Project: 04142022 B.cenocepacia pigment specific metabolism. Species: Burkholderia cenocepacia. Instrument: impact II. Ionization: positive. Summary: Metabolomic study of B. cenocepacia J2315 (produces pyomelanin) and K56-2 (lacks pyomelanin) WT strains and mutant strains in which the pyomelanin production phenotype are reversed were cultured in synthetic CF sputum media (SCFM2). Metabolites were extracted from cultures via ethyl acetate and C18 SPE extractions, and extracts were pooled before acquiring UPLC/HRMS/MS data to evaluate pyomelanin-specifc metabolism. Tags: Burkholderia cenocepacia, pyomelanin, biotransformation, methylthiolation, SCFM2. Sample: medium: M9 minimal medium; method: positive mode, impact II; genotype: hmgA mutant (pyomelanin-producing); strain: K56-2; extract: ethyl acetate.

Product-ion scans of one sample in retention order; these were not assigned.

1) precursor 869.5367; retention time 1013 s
productMz: [212.2008, 213.2051, 283.1222, 311.1400, 336.1854, 337.1871, 354.1963, 356.1728, 372.2080, 373.2115, 406.2654, 407.2660, 424.2761, 425.2325, 436.2617, 438.2589, 454.2740, 466.2601, 467.2632, 468.2534, 484.2707, 485.2737, 566.3373, 594.3298, 596.3347, 597.3372, 598.3378, 680.4252, 866.5624, 867.5658, 869.5376]
intensity: [30, 4, 6, 5, 12, 5, 9, 13, 15, 4, 19, 7, 13, 5, 11, 6, 12, 17, 5, 7, 26, 7, 7, 11, 100, 42, 9, 7, 34, 33, 11]

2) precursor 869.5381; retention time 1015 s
productMz: [212.2006, 283.1205, 326.1752, 336.1861, 354.1976, 356.1735, 357.1774, 372.2072, 373.2097, 406.2640, 407.2669, 424.2762, 425.2318, 436.2619, 437.2637, 438.2565, 443.2410, 454.2737, 466.2615, 467.2639, 468.2535, 484.2715, 485.2740, 566.3377, 594.3394, 596.3345, 597.3367, 598.3362, 611.3697, 680.4252, 681.4297, 866.5619, 867.5654, 869.5442]
intensity: [29, 9, 9, 15, 11, 27, 6, 16, 4, 22, 7, 12, 8, 12, 6, 8, 8, 10, 18, 6, 7, 25, 9, 6, 8, 100, 39, 12, 7, 12, 7, 67, 50, 11]

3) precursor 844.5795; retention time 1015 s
productMz: [212.2005, 316.1810, 317.1841, 334.1918, 335.1955, 385.2377, 403.2495, 571.3755, 572.3787, 573.3807]
intensity: [21, 92, 13, 36, 6, 5, 8, 100, 29, 4]

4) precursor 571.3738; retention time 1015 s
productMz: [127.1106, 144.1382, 156.1367, 186.1055, 204.1174, 212.2005, 213.2044, 222.1283, 254.1685, 272.1797, 290.1909, 316.1817, 317.1817, 334.1925, 335.1935, 403.2498, 571.3755]
intensity: [15, 11, 6, 6, 10, 34, 5, 16, 11, 15, 6, 47, 7, 18, 5, 10, 100]

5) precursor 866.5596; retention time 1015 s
productMz: [212.2004, 234.1830, 283.1211, 326.1761, 327.1782, 336.1874, 354.1973, 356.1736, 357.1778, 370.1924, 372.2083, 406.2639, 424.2754, 425.2313, 426.2349, 436.2623, 443.2430, 444.2466, 454.2741, 466.2614, 482.2763, 484.2705, 520.3064, 538.3147, 566.3370, 593.3563, 594.3431, 596.3347, 597.3370, 611.3684, 612.3730, 680.4269, 681.4287, 793.5081, 794.5130, 866.5623]
intensity: [12, 4, 10, 10, 2, 3, 2, 35, 5, 2, 3, 5, 3, 11, 2, 3, 9, 2, 2, 5, 2, 6, 3, 3, 2, 3, 4, 22, 6, 12, 3, 18, 6, 6, 2, 100]

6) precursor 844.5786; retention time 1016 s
productMz: [212.2005, 316.1808, 317.1845, 334.1917, 335.1947, 385.2385, 403.2495, 571.3754, 572.3784, 573.3807]
intensity: [18, 100, 14, 31, 4, 6, 8, 94, 27, 4]

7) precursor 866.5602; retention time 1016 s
productMz: [212.2005, 234.1830, 283.1209, 312.1721, 326.1753, 327.1797, 336.1859, 338.1633, 356.1733, 357.1768, 406.2643, 425.2320, 426.2348, 436.2631, 443.2419, 444.2451, 466.2612, 479.2665, 484.2727, 520.3049, 538.3173, 563.3597, 593.3571, 594.3448, 596.3346, 597.3375, 611.3679, 612.3713, 680.4263, 681.4291, 793.5095, 794.5143, 866.5622]
intensity: [9, 4, 10, 2, 12, 2, 2, 2, 38, 5, 3, 14, 3, 2, 10, 2, 3, 2, 3, 3, 3, 2, 4, 3, 13, 3, 15, 5, 20, 7, 6, 2, 100]

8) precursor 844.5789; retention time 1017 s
productMz: [212.2003, 316.1806, 317.1840, 334.1913, 335.1942, 385.2390, 403.2493, 571.3755, 572.3788, 573.3810]
intensity: [18, 100, 14, 28, 4, 6, 8, 99, 30, 5]

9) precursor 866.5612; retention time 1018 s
productMz: [212.2003, 234.1827, 283.1205, 308.1647, 312.1725, 326.1752, 327.1793, 336.1859, 338.1630, 356.1734, 357.1774, 406.2636, 425.2318, 426.2346, 436.2615, 443.2421, 444.2461, 466.2605, 479.2662, 484.2716, 520.3052, 538.3157, 563.3616, 593.3583, 594.3469, 596.3354, 597.3374, 611.3677, 612.3716, 680.4263, 681.4290, 793.5112, 794.5135, 866.5623]
intensity: [10, 4, 11, 2, 2, 12, 2, 2, 3, 40, 6, 3, 17, 3, 2, 10, 2, 4, 2, 3, 4, 3, 2, 4, 3, 12, 3, 17, 5, 22, 8, 6, 3, 100]

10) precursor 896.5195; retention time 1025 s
productMz: [178.1195, 198.9908, 234.1827, 235.1876, 248.1596, 250.1774, 256.0620, 265.1873, 336.1118, 337.1166, 338.1243, 368.1231, 369.1326, 893.5266, 894.5297, 896.5186]
intensity: [12, 10, 40, 14, 11, 26, 17, 21, 33, 39, 24, 13, 13, 88, 37, 100]

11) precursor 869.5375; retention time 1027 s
productMz: [212.2004, 336.1857, 354.1958, 372.2077, 406.2642, 407.2662, 424.2747, 436.2621, 437.2636, 438.2546, 454.2730, 466.2598, 467.2628, 468.2552, 484.2711, 485.2730, 566.3367, 594.3386, 596.3334, 597.3362, 598.3381, 866.5588, 867.5634, 869.5392]
intensity: [21, 13, 9, 14, 19, 7, 10, 12, 4, 8, 9, 20, 6, 6, 26, 8, 6, 5, 100, 38, 10, 5, 5, 9]

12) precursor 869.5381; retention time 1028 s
productMz: [212.2006, 336.1850, 354.1968, 372.2073, 406.2643, 407.2667, 424.2747, 436.2618, 437.2667, 438.2540, 454.2738, 466.2601, 467.2614, 468.2530, 484.2724, 485.2737, 566.3359, 594.3397, 596.3350, 597.3366, 598.3384, 866.5646, 869.5404]
intensity: [26, 12, 10, 17, 20, 7, 12, 10, 4, 8, 9, 16, 7, 7, 27, 11, 7, 6, 100, 39, 10, 5, 11]
